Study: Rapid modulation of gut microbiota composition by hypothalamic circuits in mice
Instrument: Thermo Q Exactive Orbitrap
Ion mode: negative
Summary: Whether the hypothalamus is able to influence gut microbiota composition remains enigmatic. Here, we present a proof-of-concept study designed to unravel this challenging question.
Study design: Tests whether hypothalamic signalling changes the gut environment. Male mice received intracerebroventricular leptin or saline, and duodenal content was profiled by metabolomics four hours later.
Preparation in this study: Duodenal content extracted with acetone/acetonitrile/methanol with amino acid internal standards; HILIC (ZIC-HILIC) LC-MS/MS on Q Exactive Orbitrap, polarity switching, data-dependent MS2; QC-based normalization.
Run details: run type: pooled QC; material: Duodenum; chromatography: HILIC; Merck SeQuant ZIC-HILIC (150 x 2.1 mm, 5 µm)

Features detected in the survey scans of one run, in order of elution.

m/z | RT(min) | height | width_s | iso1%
150.0362 | 6.07 | 2.2e4 | 32 | -
149.0466 | 6.12 | 2.4e5 | 16 | -
528.2628 | 6.12 | 2.0e5 | 16 | 28
211.0022 | 6.12 | 7.7e4 | 26 | -
205.0361 | 6.12 | 4.0e4 | 52 | -
91.0210 | 6.12 | 3.0e4 | 36 | -
162.8952 | 6.12 | 2.6e4 | 13 | -
120.0215 | 6.12 | 2.1e4 | 23 | -
239.0443 | 6.18 | 5.7e5 | 13 | -
718.3607 | 6.18 | 3.0e5 | 10 | -
173.0576 | 6.18 | 2.7e5 | 16 | -
706.3129 | 6.18 | 1.4e5 | 19 | 41
337.0388 | 6.18 | 7.2e4 | 16 | -
92.0106 | 6.18 | 5.5e4 | 42 | -
138.8614 | 6.18 | 5.2e4 | 59 | -
388.9694 | 6.18 | 4.3e4 | 26 | -
113.0257 | 6.18 | 3.7e4 | 55 | -
122.0261 | 6.18 | 3.6e4 | 55 | -
137.0256 | 6.18 | 3.3e4 | 62 | -
163.0622 | 6.18 | 2.9e4 | 32 | -
158.9921 | 6.18 | 2.8e4 | 81 | -
157.0518 | 6.18 | 2.7e4 | 23 | -
143.0362 | 6.18 | 1.9e4 | 13 | -
199.0385 | 6.23 | 5.2e5 | 13 | -
417.1192 | 6.23 | 3.6e5 | 10 | -
514.2446 | 6.23 | 3.1e5 | 23 | -
762.3883 | 6.23 | 2.8e5 | 10 | -
226.0574 | 6.23 | 2.3e5 | 13 | -
555.2737 | 6.23 | 2.2e5 | 13 | -
201.0355 | 6.23 | 1.7e5 | 13 | -
283.0701 | 6.23 | 1.3e5 | 13 | -
310.0889 | 6.23 | 1.2e5 | 13 | -
194.9896 | 6.23 | 2.8e4 | 45 | -
244.0940 | 6.28 | 5.5e4 | 13 | -
515.2365 | 6.28 | 4.1e4 | 16 | -
423.2751 | 6.28 | 2.2e4 | 19 | -
507.2732 | 6.34 | 1.3e5 | 13 | -
539.1221 | 6.34 | 1.1e5 | 13 | -
313.2385 | 6.34 | 3.5e4 | 179 | -
98.9077 | 6.34 | 3.1e4 | 45 | -
128.5744 | 6.39 | 2.5e5 | 23 | -
528.2990 | 6.39 | 2.0e5 | 13 | -
182.9976 | 6.39 | 2.0e5 | 39 | -
774.5468 | 6.44 | 5.0e5 | 13 | 53
173.0940 | 6.44 | 3.2e4 | 16 | -
750.5475 | 6.50 | 4.9e5 | 13 | 56
722.5149 | 6.50 | 4.6e5 | 10 | 48
483.2728 | 6.50 | 3.3e5 | 10 | -
885.5520 | 6.50 | 2.8e5 | 16 | 51
168.9822 | 6.50 | 2.2e5 | 13 | -
71.0139 | 6.50 | 2.2e5 | 42 | -
748.5312 | 6.50 | 2.0e5 | 13 | -
90.9815 | 6.50 | 1.8e5 | 36 | -
118.0241 | 6.50 | 7.0e4 | 23 | -
117.0571 | 6.50 | 3.3e4 | 55 | -
790.5419 | 6.55 | 4.8e5 | 13 | 54
764.5272 | 6.55 | 3.4e5 | 10 | 42
508.2217 | 6.55 | 3.0e5 | 13 | -
857.5222 | 6.55 | 2.2e5 | 13 | -
762.5117 | 6.61 | 3.5e5 | 10 | 57
163.9094 | 6.61 | 6.7e4 | 13 | -
738.5094 | 6.66 | 5.2e5 | 13 | 52
139.0082 | 6.66 | 3.2e5 | 13 | -
80.9656 | 6.66 | 3.0e5 | 16 | -
194.0830 | 6.66 | 2.6e4 | 65 | -
165.9068 | 6.66 | 2.3e4 | 13 | -
740.5238 | 6.72 | 2.8e5 | 13 | 48
714.5098 | 6.78 | 5.7e5 | 19 | 38
515.3192 | 6.78 | 4.4e5 | 13 | -
514.3476 | 6.78 | 2.0e5 | 13 | -
79.9561 | 6.78 | 5.2e4 | 13 | -
90.9805 | 6.83 | 2.1e5 | 52 | -
128.8252 | 6.83 | 2.0e5 | 16 | -
833.5196 | 6.83 | 1.8e5 | 19 | -
271.1272 | 6.83 | 1.1e5 | 20 | -
496.2712 | 6.83 | 7.4e4 | 29 | -
91.0203 | 6.83 | 3.5e4 | 29 | -
201.1251 | 6.88 | 2.1e4 | 26 | -
71.0139 | 6.94 | 2.8e5 | 13 | -
706.3136 | 6.94 | 2.8e5 | 16 | -
861.5525 | 6.94 | 1.1e5 | 29 | 58
744.5501 | 6.94 | 1.1e5 | 29 | -
183.0052 | 6.94 | 8.9e4 | 42 | -
433.2361 | 6.94 | 5.2e4 | 26 | -
342.2400 | 6.99 | 2.5e5 | 10 | -
182.9975 | 6.99 | 2.3e5 | 26 | -
177.0414 | 6.99 | 8.7e4 | 23 | -
166.0157 | 6.99 | 7.5e4 | 68 | -
109.0420 | 6.99 | 6.9e4 | 71 | -
724.9889 | 6.99 | 5.4e4 | 19 | -
162.0318 | 6.99 | 3.3e4 | 36 | -
666.1641 | 6.99 | 3.3e4 | 45 | -
151.0160 | 6.99 | 3.2e4 | 29 | -
228.0097 | 7.04 | 5.6e5 | 13 | -
528.2627 | 7.04 | 5.1e5 | 13 | 34
377.0699 | 7.04 | 3.3e5 | 13 | -
136.8644 | 7.04 | 3.1e5 | 19 | -
297.0463 | 7.04 | 2.8e5 | 16 | -
228.9824 | 7.04 | 1.9e5 | 36 | -
226.9877 | 7.04 | 1.8e5 | 13 | -
292.0309 | 7.04 | 1.6e5 | 19 | -
352.9241 | 7.04 | 1.4e5 | 19 | -
248.0799 | 7.04 | 1.3e5 | 13 | -
100.0049 | 7.04 | 1.0e5 | 65 | -
279.0357 | 7.04 | 6.6e4 | 13 | -
136.0527 | 7.04 | 5.7e4 | 45 | -
159.0320 | 7.04 | 4.5e4 | 45 | -
325.0414 | 7.10 | 5.1e5 | 19 | 13
221.0307 | 7.10 | 4.8e5 | 16 | -
208.9863 | 7.10 | 4.4e5 | 19 | 13
365.0365 | 7.10 | 3.3e5 | 13 | -
135.9722 | 7.10 | 3.1e5 | 68 | -
383.0467 | 7.10 | 3.1e5 | 13 | -
83.0255 | 7.10 | 2.6e5 | 71 | -
276.0360 | 7.10 | 1.7e5 | 16 | -
263.0407 | 7.10 | 1.6e5 | 16 | -
83.0142 | 7.10 | 1.6e5 | 19 | -
96.0099 | 7.10 | 1.5e5 | 71 | -
347.0257 | 7.10 | 1.4e5 | 13 | -
354.9213 | 7.10 | 1.2e5 | 19 | -
63.5051 | 7.10 | 1.1e5 | 19 | -
322.9570 | 7.10 | 1.0e5 | 13 | -
723.4792 | 7.10 | 1.0e5 | 19 | 60
255.0125 | 7.10 | 8.0e4 | 19 | -
164.0477 | 7.10 | 6.7e4 | 42 | -
127.0050 | 7.10 | 5.4e4 | 42 | -
170.0550 | 7.10 | 5.2e4 | 16 | -
229.0861 | 7.10 | 5.2e4 | 42 | -
300.9522 | 7.10 | 5.0e4 | 13 | -
163.0160 | 7.10 | 4.8e4 | 42 | -
152.0000 | 7.10 | 4.0e4 | 49 | -
90.9811 | 7.15 | 2.4e5 | 49 | -
182.9978 | 7.15 | 2.3e5 | 45 | -
227.0063 | 7.15 | 1.7e5 | 23 | -
250.0029 | 7.15 | 1.3e5 | 16 | -
197.8085 | 7.15 | 1.2e5 | 10 | -
183.0051 | 7.15 | 1.1e5 | 23 | -
121.0308 | 7.15 | 1.0e5 | 81 | -
337.0411 | 7.15 | 8.8e4 | 13 | -
73.9708 | 7.15 | 6.8e4 | 29 | -
296.9814 | 7.15 | 6.7e4 | 65 | -
125.0368 | 7.15 | 6.3e4 | 26 | -
122.0260 | 7.15 | 6.1e4 | 68 | -
194.0831 | 7.15 | 5.6e4 | 45 | -
281.0151 | 7.15 | 5.4e4 | 13 | -
467.3020 | 7.15 | 4.7e4 | 62 | -
136.0164 | 7.15 | 4.4e4 | 52 | -
68.9936 | 7.15 | 4.1e4 | 65 | -
156.0676 | 7.15 | 4.0e4 | 26 | -
154.0270 | 7.15 | 4.0e4 | 39 | -
140.0002 | 7.15 | 2.9e4 | 26 | -
176.8183 | 7.20 | 5.1e5 | 16 | -
162.8402 | 7.20 | 4.1e5 | 19 | -
180.8139 | 7.20 | 3.5e5 | 13 | -
66.0097 | 7.20 | 3.3e5 | 74 | -
498.2891 | 7.20 | 2.0e5 | 19 | 29
195.8116 | 7.20 | 9.0e4 | 13 | -
72.9933 | 7.20 | 8.5e4 | 52 | -
171.0786 | 7.20 | 6.1e4 | 42 | -
134.8959 | 7.20 | 4.8e4 | 39 | -
110.0261 | 7.20 | 3.5e4 | 42 | -
243.1714 | 7.26 | 4.6e5 | 16 | -
169.0517 | 7.26 | 4.1e5 | 71 | -
138.0321 | 7.26 | 1.0e5 | 58 | -
409.2358 | 7.26 | 5.7e4 | 39 | -
137.0005 | 7.26 | 4.8e4 | 42 | -
85.0048 | 7.26 | 4.1e4 | 62 | -
289.0677 | 7.26 | 3.1e4 | 45 | -
134.0506 | 7.26 | 3.1e4 | 71 | -
185.0939 | 7.26 | 2.4e4 | 26 | -
288.6193 | 7.31 | 5.6e5 | 13 | 28
810.5311 | 7.31 | 4.7e5 | 13 | 65
199.9974 | 7.31 | 3.2e5 | 16 | -
214.0575 | 7.31 | 3.1e5 | 10 | -
834.5297 | 7.31 | 3.0e5 | 19 | 51
189.0359 | 7.31 | 2.3e5 | 10 | -
147.0310 | 7.31 | 1.5e5 | 55 | -
241.9802 | 7.31 | 1.5e5 | 13 | -
152.9875 | 7.31 | 1.1e5 | 26 | -
133.0103 | 7.31 | 6.4e4 | 29 | -
140.0366 | 7.31 | 6.1e4 | 68 | -
311.1684 | 7.31 | 5.1e4 | 39 | -
313.2386 | 7.31 | 5.1e4 | 45 | -
134.0372 | 7.31 | 3.7e4 | 23 | -
437.2671 | 7.31 | 3.0e4 | 29 | -
164.9951 | 7.31 | 3.0e4 | 26 | -
212.0421 | 7.31 | 2.5e4 | 23 | -
173.0478 | 7.31 | 2.2e4 | 19 | -
305.0469 | 7.37 | 2.5e5 | 13 | -
84.0096 | 7.37 | 7.9e4 | 65 | -
159.0673 | 7.37 | 5.7e4 | 71 | -
158.0105 | 7.37 | 4.9e4 | 68 | -
154.9997 | 7.42 | 2.8e5 | 29 | -
328.2243 | 7.42 | 1.3e5 | 16 | -
126.9063 | 7.42 | 5.8e4 | 55 | -
110.0009 | 7.42 | 4.6e4 | 36 | -
194.1042 | 7.42 | 4.0e4 | 91 | -
375.2751 | 7.42 | 3.9e4 | 16 | -
127.0526 | 7.42 | 3.3e4 | 32 | -
266.0879 | 7.47 | 2.9e5 | 13 | -
503.1777 | 7.47 | 2.5e5 | 13 | -
258.0562 | 7.47 | 1.2e5 | 16 | -
103.0048 | 7.47 | 1.1e5 | 71 | -
338.9723 | 7.47 | 1.0e5 | 29 | -
163.0260 | 7.47 | 1.0e5 | 91 | -
138.0208 | 7.47 | 9.1e4 | 74 | -
88.0046 | 7.47 | 6.3e4 | 107 | -
94.0122 | 7.47 | 4.6e4 | 32 | -
114.9911 | 7.47 | 4.4e4 | 55 | -
62.9853 | 7.47 | 4.4e4 | 23 | -
90.9858 | 7.47 | 3.5e4 | 56 | -
139.0160 | 7.47 | 3.5e4 | 42 | -
185.0573 | 7.47 | 3.5e4 | 36 | -
256.0594 | 7.53 | 3.8e5 | 16 | -
325.1077 | 7.53 | 2.4e5 | 10 | -
130.9312 | 7.53 | 1.4e5 | 74 | -
155.8753 | 7.53 | 1.2e5 | 32 | -
63.9926 | 7.53 | 7.2e4 | 52 | -
92.9755 | 7.53 | 7.0e4 | 229 | -
116.9085 | 7.53 | 6.6e4 | 58 | -
82.9465 | 7.53 | 5.7e4 | 65 | -
129.0318 | 7.53 | 5.2e4 | 45 | -
144.0314 | 7.53 | 3.4e4 | 42 | -
187.0387 | 7.58 | 5.6e5 | 13 | -
619.2905 | 7.58 | 4.9e5 | 10 | -
301.0234 | 7.58 | 3.2e5 | 10 | -
197.8086 | 7.58 | 1.7e5 | 13 | -
277.0653 | 7.58 | 1.4e5 | 10 | -
73.0296 | 7.58 | 1.1e5 | 33 | -
158.8478 | 7.58 | 1.1e5 | 13 | -
139.0049 | 7.58 | 9.1e4 | 61 | -
185.8666 | 7.58 | 8.1e4 | 13 | -
118.9054 | 7.58 | 7.7e4 | 65 | -
114.0209 | 7.58 | 7.6e4 | 71 | -
168.9822 | 7.58 | 6.3e4 | 68 | -
69.0095 | 7.58 | 6.2e4 | 68 | -
183.0571 | 7.58 | 4.3e4 | 49 | -
157.8730 | 7.58 | 3.9e4 | 32 | -
188.0571 | 7.58 | 3.8e4 | 23 | -
180.0345 | 7.64 | 1.4e5 | 13 | -
272.0258 | 7.64 | 8.6e4 | 23 | -
91.9909 | 7.64 | 8.6e4 | 52 | -
126.0209 | 7.64 | 8.2e4 | 81 | -
94.0054 | 7.64 | 6.1e4 | 82 | -
161.0106 | 7.64 | 4.0e4 | 42 | -
203.9373 | 7.64 | 3.7e4 | 45 | -
116.9299 | 7.64 | 3.6e4 | 26 | -
136.8644 | 7.69 | 4.6e5 | 42 | -
90.9807 | 7.69 | 2.6e5 | 29 | -
181.0376 | 7.69 | 1.2e5 | 10 | -
84.9437 | 7.69 | 4.3e4 | 55 | -
367.0520 | 7.75 | 4.3e5 | 13 | -
229.1560 | 7.75 | 3.5e5 | 19 | -
182.9984 | 7.75 | 2.0e5 | 46 | -
239.0777 | 7.75 | 1.7e5 | 19 | -
183.0052 | 7.75 | 1.2e5 | 36 | -
138.8614 | 7.75 | 8.7e4 | 39 | -
91.0147 | 7.75 | 7.5e4 | 49 | -
160.0449 | 7.75 | 6.9e4 | 75 | -
88.9886 | 7.75 | 4.9e4 | 55 | -
723.4792 | 7.75 | 4.2e4 | 26 | -
302.9680 | 7.80 | 4.3e5 | 13 | -
87.0095 | 7.80 | 4.0e5 | 23 | -
174.0178 | 7.80 | 3.9e5 | 13 | -
336.9291 | 7.80 | 1.9e5 | 13 | -
273.0200 | 7.80 | 1.8e5 | 39 | -
276.0358 | 7.80 | 1.6e5 | 23 | -
690.3188 | 7.80 | 1.6e5 | 10 | -
113.0258 | 7.80 | 1.1e5 | 65 | -
303.0834 | 7.80 | 1.0e5 | 94 | -
93.0101 | 7.80 | 8.9e4 | 29 | -
265.0198 | 7.80 | 8.1e4 | 13 | -
137.0256 | 7.80 | 6.1e4 | 71 | -
173.0829 | 7.80 | 5.8e4 | 42 | -
107.9951 | 7.80 | 5.4e4 | 62 | -
153.0317 | 7.80 | 5.2e4 | 65 | -
327.2332 | 7.80 | 4.1e4 | 52 | -
243.0622 | 7.85 | 5.3e5 | 13 | -
175.0361 | 7.85 | 3.7e5 | 13 | -
175.0090 | 7.85 | 1.6e5 | 16 | -
338.9263 | 7.85 | 1.2e5 | 13 | -
124.9562 | 7.85 | 5.6e4 | 68 | -
138.9718 | 7.85 | 4.4e4 | 42 | -
450.2860 | 7.85 | 4.4e4 | 68 | -
137.9879 | 7.85 | 3.8e4 | 23 | -
158.0582 | 7.85 | 3.5e4 | 65 | -
204.1248 | 7.91 | 3.7e5 | 13 | -
227.1408 | 7.91 | 2.9e5 | 13 | -
91.0274 | 7.91 | 2.7e5 | 46 | -
261.1275 | 7.91 | 8.4e4 | 16 | -
321.0466 | 7.91 | 7.4e4 | 13 | -
253.0315 | 7.91 | 6.7e4 | 36 | -
197.0131 | 7.91 | 5.5e4 | 52 | -
226.0128 | 7.91 | 5.3e4 | 32 | -
163.9095 | 7.91 | 5.2e4 | 36 | -
178.0520 | 7.91 | 3.2e4 | 46 | -
191.8560 | 7.96 | 4.5e5 | 16 | -
217.0303 | 7.96 | 4.5e5 | 16 | -
204.0308 | 7.96 | 4.2e5 | 13 | 14
195.0518 | 7.96 | 3.7e5 | 52 | -
190.9293 | 7.96 | 3.5e5 | 42 | -
256.0593 | 7.96 | 2.4e5 | 13 | -
161.8768 | 7.96 | 2.4e5 | 16 | -
314.2085 | 7.96 | 2.4e5 | 19 | -
248.9218 | 7.96 | 2.4e5 | 16 | -
146.9398 | 7.96 | 1.5e5 | 39 | -
146.9671 | 7.96 | 1.4e5 | 16 | -
232.9317 | 7.96 | 1.3e5 | 52 | -
399.2616 | 7.96 | 9.9e4 | 13 | -
180.9007 | 7.96 | 6.9e4 | 19 | -
189.9323 | 7.96 | 6.6e4 | 10 | -
229.9374 | 7.96 | 5.8e4 | 68 | -
90.9816 | 8.02 | 2.8e5 | 23 | -
220.0830 | 8.02 | 9.3e4 | 26 | -
131.0726 | 8.02 | 6.3e4 | 78 | -
182.9224 | 8.02 | 4.1e4 | 36 | -
193.0363 | 8.02 | 3.6e4 | 82 | -
126.9885 | 8.07 | 5.6e5 | 13 | -
155.0110 | 8.07 | 2.6e5 | 13 | -
82.9466 | 8.07 | 5.3e4 | 49 | -
84.9912 | 8.13 | 3.0e4 | 49 | -
385.2458 | 8.24 | 2.6e5 | 17 | -
261.1242 | 8.24 | 1.6e5 | 10 | -
256.0939 | 8.24 | 8.3e4 | 13 | -
833.6079 | 8.24 | 5.0e4 | 23 | -
397.2458 | 8.30 | 2.4e5 | 16 | 21
524.2987 | 8.30 | 1.6e5 | 16 | 24
161.0467 | 8.30 | 1.0e5 | 75 | -
143.0361 | 8.30 | 6.6e4 | 49 | -
792.5352 | 8.30 | 5.4e4 | 16 | -
470.2987 | 8.30 | 3.5e4 | 16 | -
372.2144 | 8.35 | 2.9e5 | 9 | -
358.1985 | 8.35 | 2.5e5 | 16 | -
778.5631 | 8.35 | 1.8e5 | 13 | -
336.1695 | 8.35 | 1.6e5 | 10 | -
91.0214 | 8.35 | 4.5e4 | 25 | -
514.3243 | 8.35 | 4.1e4 | 13 | -
295.6090 | 8.40 | 5.2e5 | 13 | 31
213.1250 | 8.40 | 3.5e5 | 19 | -
91.0276 | 8.40 | 3.0e5 | 39 | -
293.1506 | 8.40 | 2.5e5 | 16 | -
592.2257 | 8.40 | 1.7e5 | 9 | -
182.9980 | 8.40 | 1.6e5 | 45 | -
429.2721 | 8.40 | 1.2e5 | 16 | -
182.9970 | 8.40 | 1.2e5 | 32 | -
441.2715 | 8.40 | 9.9e4 | 16 | -
135.0465 | 8.40 | 9.6e4 | 13 | -
285.0827 | 8.40 | 6.7e4 | 29 | -
456.2828 | 8.40 | 5.9e4 | 25 | -
500.3086 | 8.40 | 5.8e4 | 32 | -
528.2821 | 8.40 | 5.8e4 | 16 | -
183.0555 | 8.40 | 4.4e4 | 45 | -
194.0833 | 8.40 | 3.8e4 | 39 | -
136.0358 | 8.40 | 3.7e4 | 65 | -
141.9249 | 8.40 | 3.1e4 | 32 | -
127.0527 | 8.40 | 2.9e4 | 19 | -
295.2279 | 8.40 | 2.2e4 | 20 | -
180.0168 | 8.45 | 3.2e5 | 9 | -
248.1140 | 8.45 | 3.0e5 | 13 | -
273.0200 | 8.45 | 2.3e5 | 16 | -
334.1773 | 8.45 | 2.0e5 | 22 | -
188.0936 | 8.45 | 1.9e5 | 13 | -
144.1041 | 8.45 | 1.8e5 | 13 | -
183.0005 | 8.45 | 7.4e4 | 16 | -
140.0114 | 8.45 | 6.9e4 | 22 | -
183.0050 | 8.45 | 5.1e4 | 39 | -
666.1635 | 8.45 | 3.0e4 | 39 | -
229.0872 | 8.45 | 2.6e4 | 32 | -
211.0941 | 8.51 | 3.8e5 | 16 | -
238.1297 | 8.51 | 2.0e5 | 12 | -
229.0063 | 8.51 | 1.2e5 | 62 | -
195.1012 | 8.51 | 6.5e4 | 12 | -
412.2204 | 8.51 | 5.4e4 | 22 | -
151.0622 | 8.51 | 3.0e4 | 19 | -
209.0673 | 8.56 | 4.3e5 | 19 | -
119.0362 | 8.56 | 3.7e5 | 19 | -
220.0829 | 8.56 | 3.0e5 | 13 | -
101.0255 | 8.56 | 2.2e5 | 16 | -
276.0175 | 8.56 | 2.0e5 | 9 | -
427.2565 | 8.56 | 2.0e5 | 19 | -
99.0096 | 8.56 | 1.9e5 | 16 | -
237.0255 | 8.56 | 1.7e5 | 13 | -
255.0723 | 8.56 | 1.6e5 | 16 | -
137.1057 | 8.56 | 1.4e5 | 16 | -
145.0518 | 8.56 | 1.1e5 | 38 | -
269.0875 | 8.56 | 8.1e4 | 16 | -
120.0137 | 8.56 | 7.7e4 | 12 | -
137.0369 | 8.56 | 6.5e4 | 32 | -
111.0101 | 8.56 | 6.4e4 | 42 | -
122.9769 | 8.56 | 4.3e4 | 25 | -
90.9881 | 8.56 | 4.1e4 | 52 | -
94.0122 | 8.56 | 3.6e4 | 42 | -
114.9911 | 8.56 | 3.1e4 | 39 | -
371.2301 | 8.61 | 4.2e5 | 13 | 15
172.9588 | 8.61 | 2.7e5 | 13 | -
289.0691 | 8.61 | 2.5e5 | 22 | -
130.9312 | 8.61 | 1.4e5 | 32 | -
383.2299 | 8.61 | 1.3e5 | 13 | -
128.9609 | 8.61 | 1.0e5 | 29 | -
415.2559 | 8.61 | 8.6e4 | 25 | -
